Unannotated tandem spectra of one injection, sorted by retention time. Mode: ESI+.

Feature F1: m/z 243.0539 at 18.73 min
76.9552:467
97.9977:426
108.9944:450
122.9896:450
157.9367:598
159.9095:442
160.9497:516
162.1147:590
167.0379:475
175.0523:467
180.8399:418
187.0995:467
189.1313:524
193.0482:467
195.0369:516
209.0137:442
217.0848:442
241.1000:999

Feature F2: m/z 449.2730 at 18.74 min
50.9124:159
99.0398:152
281.8990:128
291.9085:177
317.9090:131
346.8529:128
354.8643:146
378.8629:152
382.9805:209
393.8315:184
396.8560:125
401.9027:159
411.8323:131
415.8665:168
416.8281:128
446.2467:159
447.2596:218
449.2713:999

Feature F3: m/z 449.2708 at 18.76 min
121.1004:197
148.0774:164
269.8744:164
296.8761:169
315.9338:160
332.3104:164
351.1286:177
362.2821:193
371.0125:177
380.3934:292
385.9243:234
387.8408:173
389.8601:193
399.7691:181
414.8373:177
440.0768:164
447.2549:469
449.2702:999

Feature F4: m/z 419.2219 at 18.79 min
141.8174:320
182.0585:313
219.0492:336
225.0329:268
255.0952:358
266.8708:261
290.9071:306
307.1735:380
315.9690:380
320.8334:268
329.1245:291
339.9989:418
347.2093:306
348.1987:320
367.6837:388
404.4939:298
411.8415:298
419.2239:999

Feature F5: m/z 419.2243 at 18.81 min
163.8127:320
210.9786:288
212.0660:301
223.0370:282
243.0498:461
261.9334:371
280.9780:391
304.8322:282
330.1458:327
344.0474:314
347.1362:301
347.2000:628
354.8227:371
361.2393:384
366.8679:346
367.3670:295
396.4437:365
419.2260:999

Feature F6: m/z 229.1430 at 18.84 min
115.0594:495
132.9961:423
156.9760:495
167.9668:414
168.0132:450
174.9469:531
176.9730:414
181.0778:441
184.9298:504
185.9733:567
186.9226:441
188.9753:450
192.9790:432
202.0354:513
213.9146:468
217.0349:495
222.0967:459
229.1416:999

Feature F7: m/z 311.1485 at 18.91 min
117.0537:206
233.9715:202
237.1270:237
243.2533:276
258.8897:618
262.8806:223
262.9032:219
263.8784:202
266.0399:324
269.9157:241
276.9065:579
276.9105:307
277.9168:202
288.9182:250
290.8981:486
292.8979:232
294.9197:999
311.1451:771

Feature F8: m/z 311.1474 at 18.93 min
109.0338:222
224.8911:182
228.8474:168
230.9368:208
232.0259:208
253.2059:197
258.9443:179
259.8972:168
265.9134:168
268.0219:171
269.9265:186
276.9060:346
276.9728:179
277.9047:324
281.9589:179
294.9199:539
295.9168:197
311.1465:999

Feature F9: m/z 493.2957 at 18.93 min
155.1031:274
166.0908:274
192.1347:171
205.0168:207
246.1336:198
307.0897:274
314.8494:166
368.9467:252
375.2141:194
390.3624:171
396.8796:158
404.8498:194
413.0932:203
418.4248:185
440.7983:216
490.7716:189
491.2872:459
493.2954:999

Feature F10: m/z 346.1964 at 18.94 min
135.0680:255
179.1351:248
215.0970:453
252.9370:276
260.9209:347
261.9336:397
269.9232:383
284.9048:276
290.9884:340
293.0646:262
300.9082:262
309.9047:361
309.9747:369
313.8799:276
328.3745:283
333.1734:383
344.6897:376
346.1962:999

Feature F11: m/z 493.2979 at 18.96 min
195.0618:219
220.9366:270
277.0621:240
318.8702:209
359.8785:290
378.8573:270
383.2021:326
414.8880:224
420.8647:250
429.4336:214
434.9190:265
435.8193:214
447.3602:280
455.7687:229
458.8303:240
469.8679:240
491.2818:810
493.2951:999

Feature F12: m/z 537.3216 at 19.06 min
165.9422:126
188.0470:117
212.9501:117
263.9164:121
267.0689:124
284.8175:114
311.1438:146
349.2304:141
406.8647:119
423.3894:129
430.4849:146
430.8398:119
432.1616:136
464.9027:126
500.0612:129
524.5477:129
535.3016:228
537.3254:999

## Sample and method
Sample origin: Mus musculus
Acquired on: maXis
Study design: Mass spectrometry of mouse samples from a maternal immune stimulation model of autism. Samples cover feces, intestine, cecum, brain and serum, plus plant feed and control runs.
Material: serum
Project: Autism MIA mouse model 20140808
